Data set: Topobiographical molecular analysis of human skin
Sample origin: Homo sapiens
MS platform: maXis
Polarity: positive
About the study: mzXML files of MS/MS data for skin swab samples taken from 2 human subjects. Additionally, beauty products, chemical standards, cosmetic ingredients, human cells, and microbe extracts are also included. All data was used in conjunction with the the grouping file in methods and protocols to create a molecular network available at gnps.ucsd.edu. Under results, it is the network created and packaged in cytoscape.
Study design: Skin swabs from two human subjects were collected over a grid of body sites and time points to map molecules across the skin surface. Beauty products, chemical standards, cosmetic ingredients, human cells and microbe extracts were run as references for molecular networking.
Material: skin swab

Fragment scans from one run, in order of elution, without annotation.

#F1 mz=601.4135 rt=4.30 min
Mass	Relative
106.043	7
107.050	17
119.091	6
121.041	9
121.106	7
147.103	7
166.091	7
167.065	7
185.095	7
189.135	7
196.089	8
246.146	7
261.107	26
262.113	7
265.160	7
280.174	7
283.168	11
284.171	9
301.684	7
303.087	8
304.196	7
318.104	7
346.112	8
351.211	7
358.157	8
363.226	8
365.136	100
366.138	9
381.178	7
382.726	7
447.656	7
493.961	7
505.244	7
540.292	7
555.621	7
599.313	9

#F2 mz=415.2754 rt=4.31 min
Mass	Relative
99.044	19
99.078	11
117.077	11
123.048	12
125.096	22
126.106	10
133.099	12
143.088	13
143.109	16
151.110	10
157.090	11
159.114	18
168.080	10
169.088	17
171.102	47
172.110	11
189.110	59
194.125	10
203.088	12
224.191	11
227.126	100
235.136	15
236.133	17
261.112	46
299.182	11
312.160	11
376.227	11
379.090	12
379.245	21
395.228	14
397.223	45
398.222	15
399.238	17
401.255	19
413.120	15
413.229	19

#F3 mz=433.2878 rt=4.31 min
Mass	Relative
135.080	5
171.102	10
189.112	15
227.128	92
228.130	13
229.129	5
241.146	6
245.139	67
246.142	5
397.224	37
398.225	5
415.232	100
416.236	29
417.236	7

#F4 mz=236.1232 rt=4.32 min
Mass	Relative
105.033	28
107.084	7
109.064	12
111.083	6
117.088	15
121.062	7
123.044	6
124.997	8
125.093	6
134.103	7
137.060	7
153.987	7
163.075	100
177.087	6
177.129	5
181.159	6
184.074	6
193.052	5
195.922	6
203.057	6
204.053	8
211.105	8
214.079	9
217.111	12
219.136	6
223.061	6
231.126	7
234.080	12
234.226	6

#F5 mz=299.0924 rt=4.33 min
Mass	Relative
93.069	6
105.070	7
107.049	100
108.051	18
117.072	4
133.062	6
169.057	5
178.163	4
192.109	6
215.125	4
225.149	5
234.092	5
239.033	5
240.101	5
241.125	5
257.255	4
258.065	4
260.094	4
265.208	4
266.999	7
281.056	7
284.034	4
297.132	6
297.165	4

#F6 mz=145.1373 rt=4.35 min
Mass	Relative
97.068	11
100.090	13
100.991	12
102.012	12
103.076	100
103.951	12
104.078	15
104.107	12
109.103	95
110.104	10
115.075	32
117.092	77
118.076	12
118.093	12
119.089	14
122.016	11
125.092	13
127.112	10
130.007	15
143.086	12

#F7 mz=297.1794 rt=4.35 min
Mass	Relative
107.049	100
108.052	19
121.104	5
133.064	15
160.988	6
285.104	5

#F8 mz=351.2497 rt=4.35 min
Mass	Relative
101.063	31
119.085	32
124.970	42
125.059	34
130.082	30
134.108	35
141.050	28
151.095	27
153.069	28
167.108	32
167.146	32
175.083	30
181.084	32
183.106	48
186.159	30
195.069	39
197.104	27
209.059	27
209.157	28
217.139	28
220.996	27
227.169	27
229.082	34
249.075	32
251.126	35
264.111	30
279.220	31
286.112	37
289.194	35
307.193	34
332.214	34
333.088	37
333.205	30
335.263	28
349.198	100
349.232	52

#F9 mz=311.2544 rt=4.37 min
Mass	Relative
105.068	15
117.067	19
123.117	11
125.099	15
127.110	15
135.117	15
149.057	20
151.109	13
153.097	13
155.105	29
171.098	15
172.104	13
177.133	13
179.112	16
189.109	18
189.131	17
193.153	16
195.143	20
210.123	17
211.165	16
219.092	12
225.088	13
237.148	20
247.204	13
257.187	11
265.094	19
273.187	13
275.201	40
276.207	12
277.216	17
279.149	11
290.172	12
293.213	100
294.215	48
309.179	17
309.205	17

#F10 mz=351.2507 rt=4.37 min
Mass	Relative
101.055	26
104.055	26
114.994	27
127.113	25
128.058	25
133.104	26
139.109	32
143.107	26
147.123	30
150.141	30
157.089	30
163.114	26
171.963	36
184.073	35
189.057	36
204.135	29
212.103	29
213.088	26
217.086	34
226.168	32
230.067	29
235.124	29
248.081	27
254.999	26
257.976	25
261.221	25
271.131	26
273.193	35
285.057	26
287.115	29
292.147	29
293.140	29
316.288	30
333.241	27
349.198	100
349.236	39

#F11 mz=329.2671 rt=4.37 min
Mass	Relative
105.035	27
119.084	11
119.108	9
123.039	10
125.094	13
136.121	9
139.113	15
140.116	17
149.059	66
149.098	11
151.116	13
155.107	20
156.114	11
156.139	9
157.123	22
158.125	14
163.114	9
167.105	10
173.117	10
195.136	18
231.095	14
257.188	12
266.157	10
270.243	13
271.094	10
275.200	21
277.211	12
291.195	14
291.226	11
293.210	100
294.216	19
295.188	10
295.230	21
311.217	40
312.232	13
317.682	9

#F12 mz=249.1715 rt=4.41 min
Mass	Relative
107.084	12
109.097	11
113.093	12
118.071	13
127.108	14
131.084	13
132.083	11
147.032	11
147.121	13
149.099	17
151.034	11
154.106	14
155.090	13
156.002	11
158.058	12
160.054	11
166.129	11
173.104	12
175.114	9
179.000	13
180.074	13
185.014	12
187.151	12
188.074	13
189.084	11
207.114	14
215.017	11
217.097	13
219.092	7
232.079	11
237.102	11
244.138	11
245.052	11
247.086	11
247.131	100
247.242	12

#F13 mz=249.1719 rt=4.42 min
Mass	Relative
91.054	21
99.046	18
105.041	19
115.113	19
119.021	19
121.065	18
123.041	21
131.054	25
133.099	24
136.081	26
139.038	18
150.099	20
153.088	19
157.012	19
159.124	24
177.080	19
178.094	19
179.029	23
186.132	20
189.122	19
191.102	20
191.146	20
194.065	20
197.009	19
200.029	21
203.068	20
203.142	20
216.132	21
217.062	18
226.082	21
227.100	19
229.127	18
233.160	24
235.142	24
237.079	19
247.130	100

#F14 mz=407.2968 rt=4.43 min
Mass	Relative
93.044	32
121.040	58
129.068	32
139.049	83
141.128	32
149.058	35
151.078	41
151.110	35
173.099	38
189.116	37
227.124	39
229.068	32
229.136	51
239.166	39
240.160	61
252.121	35
257.185	42
272.155	32
279.195	34
289.174	35
310.109	35
313.159	34
330.116	34
341.761	41
365.142	34
369.220	45
371.242	90
371.315	39
372.237	59
373.228	32
373.254	49
375.171	32
387.236	48
392.181	34
405.220	100
405.345	45

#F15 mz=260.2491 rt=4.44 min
Mass	Relative
88.078	7
105.032	6
105.069	5
106.086	100
107.088	5
129.063	4
148.094	7
151.044	6
153.091	7
153.128	6
155.072	6
167.143	5
173.125	6
175.114	5
177.087	6
180.987	6
181.150	7
187.161	7
197.104	7
198.183	6
199.168	42
200.173	9
201.039	6
207.006	5
209.151	9
218.121	5
219.085	6
225.149	6
226.148	11
237.098	5
241.060	6
242.210	17
250.118	5
258.241	5

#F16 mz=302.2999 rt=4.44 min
Mass	Relative
105.068	12
107.072	8
108.080	8
109.105	8
113.059	11
120.085	9
122.102	9
123.042	8
123.066	8
135.125	8
143.088	8
149.095	9
149.132	10
155.112	9
201.124	8
203.102	9
209.154	8
212.085	11
213.135	9
214.111	10
221.221	8
225.153	8
234.231	18
236.058	10
236.234	27
247.130	9
251.194	9
259.143	10
264.108	10
264.224	9
266.247	100
267.249	27
282.178	8
284.695	9
295.028	9
300.152	8

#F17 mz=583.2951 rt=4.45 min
Mass	Relative
102.067	47
117.088	38
124.079	53
133.084	100
149.056	27
159.117	42
166.088	52
177.113	78
179.035	28
186.062	28
189.040	44
189.158	27
190.123	28
199.126	37
210.130	34
221.139	39
229.810	30
234.119	27
254.145	28
265.163	35
267.163	38
268.161	28
279.848	32
309.173	28
337.193	27
391.350	30
396.417	28
415.159	28
447.728	28
508.731	28
523.218	50
531.327	47
563.815	30
565.308	28
580.360	33
581.353	43

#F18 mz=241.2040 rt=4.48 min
Mass	Relative
99.082	8
103.996	7
105.034	61
105.140	8
106.037	10
107.082	7
123.046	9
125.094	19
126.097	7
127.059	8
127.079	8
133.099	8
137.062	7
141.076	8
143.109	9
158.075	9
161.130	8
163.075	100
163.114	8
164.080	24
165.081	8
168.082	7
177.162	8
183.098	7
210.112	8
213.048	7
216.053	7
219.135	10
223.168	9
229.082	7
239.087	7
239.123	7

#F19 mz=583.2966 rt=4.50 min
Mass	Relative
95.047	57
102.071	35
128.061	58
129.071	36
133.088	38
143.083	39
146.094	75
157.102	59
179.013	36
185.101	35
188.104	36
197.059	33
215.162	33
219.156	33
221.073	46
221.135	38
227.127	41
240.234	36
245.136	35
248.134	33
250.164	36
265.078	35
268.165	33
272.930	43
293.225	42
311.178	33
338.107	48
339.178	65
403.179	35
510.253	38
512.339	39
523.213	54
524.220	54
561.354	38
581.274	90
581.358	100

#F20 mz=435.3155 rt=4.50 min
Mass	Relative
91.056	25
107.084	21
119.084	27
121.102	28
123.081	23
137.057	22
137.099	20
149.098	22
159.077	19
180.146	22
183.063	21
187.055	23
191.107	22
212.100	21
219.103	20
227.129	35
229.109	23
229.145	20
240.147	24
245.077	19
245.112	24
250.114	19
261.153	22
275.145	24
301.175	21
327.171	41
358.678	29
365.157	21
377.229	22
381.257	20
384.295	23
387.028	25
401.253	24
417.263	24
433.178	21
433.256	100

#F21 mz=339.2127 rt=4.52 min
Mass	Relative
153.092	6
163.073	5
179.109	4
337.103	100

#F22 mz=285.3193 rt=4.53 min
Mass	Relative
240.232	100
241.235	18

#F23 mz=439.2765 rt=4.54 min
Mass	Relative
95.051	59
97.064	48
107.088	57
117.067	45
125.099	57
127.014	52
151.073	55
155.107	50
161.099	93
170.089	45
181.011	50
183.142	61
193.097	45
194.079	48
201.172	50
203.002	59
219.059	48
231.111	50
249.090	57
256.108	59
262.150	59
267.118	45
267.180	50
283.160	55
334.214	57
337.168	59
349.178	45
365.135	55
368.665	50
398.188	48
401.268	48
403.243	48
420.265	48
422.252	48
429.232	48
437.240	100

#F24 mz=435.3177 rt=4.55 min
Mass	Relative
101.057	22
117.062	21
125.092	23
134.108	22
139.076	20
144.041	21
149.975	22
157.109	21
163.043	23
168.072	20
199.091	20
227.094	22
227.127	40
229.144	75
229.181	20
241.104	22
243.055	24
245.136	50
246.137	51
249.197	20
267.127	21
273.187	21
275.178	25
289.157	23
297.180	23
313.184	22
317.179	22
339.135	21
349.245	23
356.062	21
399.234	66
400.240	32
400.322	21
414.260	21
415.329	24
433.255	100

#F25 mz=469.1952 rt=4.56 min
Mass	Relative
107.053	25
109.033	29
109.064	28
117.071	29
121.038	25
123.008	30
149.095	45
160.988	25
173.078	28
175.111	26
223.138	39
233.080	37
237.128	30
239.089	25
240.237	30
242.083	25
261.111	100
279.202	25
283.073	26
283.237	26
286.112	28
291.202	25
294.160	30
301.149	25
307.192	26
333.204	31
385.270	26
395.226	26
398.188	32
415.321	26
435.279	38
451.256	26
453.258	32
466.248	31
467.188	36
467.263	31

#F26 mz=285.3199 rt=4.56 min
Mass	Relative
123.076	6
125.094	4
145.097	4
153.093	5
165.078	4
165.129	6
186.075	5
197.009	4
201.068	5
203.057	4
205.159	4
207.169	4
213.216	5
216.043	7
222.106	5
223.171	4
232.182	4
237.096	5
240.232	100
241.066	4
241.234	21
251.087	4
267.164	4
268.921	5
274.130	6
281.107	6
283.143	5

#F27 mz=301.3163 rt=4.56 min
Mass	Relative
240.232	100
241.235	15

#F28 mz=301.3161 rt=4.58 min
Mass	Relative
100.076	4
116.032	5
121.102	9
125.097	5
128.141	4
137.136	6
145.064	4
155.110	5
183.104	4
185.046	6
193.119	5
211.119	5
211.151	4
219.171	4
237.055	4
239.172	4
240.232	100
241.234	26
263.197	4
267.105	6
267.196	5
294.141	4

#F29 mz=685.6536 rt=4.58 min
Mass	Relative
91.056	12
105.072	9
121.104	11
133.083	11
141.069	16
144.077	11
177.111	10
213.094	9
213.114	12
215.125	10
221.129	9
240.232	100
259.165	15
304.179	11
314.208	10
329.171	9
333.110	10
337.102	10
338.714	12
343.292	57
344.299	13
365.272	12
386.778	10
387.199	19
406.274	10
423.169	10
434.218	10
519.297	10
559.400	10
573.120	12
589.915	12
641.355	12
649.381	12
667.239	15
675.730	10
677.809	10

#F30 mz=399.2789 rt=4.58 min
Mass	Relative
117.071	19
132.055	24
161.127	18
165.019	27
171.104	29
172.101	22
173.083	18
173.115	19
175.043	18
175.111	18
183.141	22
184.068	18
185.108	18
189.094	22
193.025	19
197.048	19
199.001	19
219.109	19
221.162	18
227.128	100
233.177	18
237.061	19
239.169	20
260.117	21
277.011	22
281.210	19
285.138	22
305.095	21
326.190	22
339.168	20
339.230	23
363.227	24
365.232	41
379.241	25
388.704	20
397.221	37

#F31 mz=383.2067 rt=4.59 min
Mass	Relative
93.071	24
105.068	25
112.079	26
121.101	38
123.078	25
133.099	28
137.097	31
139.038	26
147.126	26
171.081	29
179.107	59
211.099	29
213.082	28
213.114	26
240.080	33
249.052	28
261.157	31
277.091	30
282.164	28
289.221	25
293.201	25
305.207	25
306.144	25
313.205	26
317.275	31
323.144	100
325.214	26
327.233	28
331.229	26
340.058	26
347.225	28
349.208	25
365.104	26
372.204	25
381.188	67
381.221	64

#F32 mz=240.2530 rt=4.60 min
Mass	Relative
105.033	27
106.038	17
107.087	5
109.062	5
117.090	6
122.060	5
122.104	6
123.044	6
132.994	5
133.085	5
135.114	6
139.113	6
142.079	5
161.129	5
163.075	100
164.076	13
166.057	5
167.115	5
178.118	6
179.141	5
180.074	6
181.118	5
187.031	6
205.057	6
223.100	6
223.165	9
226.932	5
230.127	6

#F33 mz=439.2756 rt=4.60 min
Mass	Relative
105.069	65
109.102	60
121.062	50
121.104	55
123.068	57
127.109	52
151.110	95
155.107	92
184.217	65
201.138	60
219.135	52
226.094	67
229.079	52
231.057	55
231.102	60
246.090	57
246.149	67
249.096	65
253.113	57
253.142	85
258.084	57
259.200	57
261.128	52
267.160	52
272.136	52
277.207	55
300.170	52
318.664	57
321.173	57
337.234	60
346.194	67
365.248	55
407.277	52
420.283	87
436.277	65
437.269	100

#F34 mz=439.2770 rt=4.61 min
Mass	Relative
89.058	37
96.956	38
117.088	40
121.030	32
121.097	45
135.081	35
138.093	40
143.100	34
150.985	43
155.069	32
157.102	35
175.143	34
183.101	35
191.060	40
206.091	35
208.097	37
211.165	34
237.107	35
243.139	34
245.224	35
251.090	32
252.225	42
259.130	34
293.170	35
300.084	37
318.157	34
352.127	35
361.190	35
385.223	40
405.257	49
407.273	45
423.246	52
426.267	40
436.266	51
437.258	100
437.333	37

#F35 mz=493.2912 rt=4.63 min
Mass	Relative
91.058	37
99.050	35
99.080	57
123.059	38
139.075	35
149.130	38
155.149	40
163.073	38
165.092	42
173.141	35
179.003	37
195.144	38
204.104	42
210.035	38
221.153	40
242.092	52
244.160	42
281.110	42
285.064	38
299.237	37
301.194	42
303.126	38
327.139	42
334.163	42
351.197	55
352.179	40
367.185	37
385.173	42
424.705	37
439.196	52
461.308	53
473.360	50
490.750	38
491.260	100
491.297	78
491.342	43

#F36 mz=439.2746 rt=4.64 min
Mass	Relative
105.032	36
109.035	38
109.064	67
125.063	34
127.072	48
141.073	38
152.130	38
155.110	39
167.106	34
173.157	34
183.120	34
189.122	36
205.127	34
221.200	34
225.148	34
227.139	38
233.086	36
245.078	98
252.127	34
263.123	38
281.137	39
289.218	36
296.103	44
307.193	36
331.674	39
333.665	38
377.308	38
389.720	44
399.083	36
400.286	36
418.170	39
420.263	39
421.250	48
425.205	41
437.229	46
437.269	100

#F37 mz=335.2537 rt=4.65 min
Mass	Relative
105.032	78
106.037	38
129.057	47
143.097	89
149.061	91
150.062	100
155.102	42
167.107	40
180.816	40
183.101	40
191.107	38
196.058	47
206.123	40
217.106	51
227.055	45
234.107	49
239.113	40
240.101	45
242.111	38
247.173	40
257.153	38
263.230	38
271.192	40
280.227	40
281.227	38
287.115	51
301.178	47
312.203	44
317.094	42
317.209	75
319.179	45
325.149	38
331.110	38
332.314	42
333.163	100
333.200	62

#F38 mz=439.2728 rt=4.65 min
Mass	Relative
95.047	65
95.086	70
98.975	68
123.048	73
133.104	68
149.094	62
149.132	68
152.040	59
157.132	70
161.089	62
171.102	73
177.122	62
182.126	57
219.141	68
226.169	62
228.087	59
235.135	68
236.015	62
239.141	65
261.145	59
279.230	59
285.027	70
325.122	62
326.193	59
330.163	59
350.197	65
350.684	62
390.285	59
405.228	62
405.269	65
407.231	70
414.705	65
425.209	62
436.282	65
437.215	76
437.280	100

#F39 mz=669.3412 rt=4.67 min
Mass	Relative
109.066	47
110.075	40
117.092	51
131.081	100
133.104	42
137.097	44
145.062	42
155.083	39
168.134	42
169.107	63
170.104	39
171.083	42
173.068	46
185.095	54
221.135	40
227.147	74
233.147	40
243.173	40
353.193	70
356.096	46
365.142	53
367.669	44
391.205	47
392.752	42
398.196	42
413.237	44
486.596	54
502.655	47
565.369	42
609.252	53
615.085	42
653.418	60
658.935	40
667.285	53
667.400	91
669.344	61

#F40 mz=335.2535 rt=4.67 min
Mass	Relative
106.039	32
130.066	35
133.104	33
147.075	33
149.059	81
150.058	35
151.117	37
154.907	32
161.049	32
162.095	32
171.114	32
173.120	44
197.134	37
198.107	40
205.153	41
209.108	35
228.101	44
231.099	41
231.184	33
233.210	32
250.973	35
255.122	44
257.095	35
257.245	32
265.065	33
273.196	37
279.233	38
290.165	32
291.069	37
309.059	35
317.168	32
317.212	75
318.196	32
319.232	32
333.166	97
333.210	100
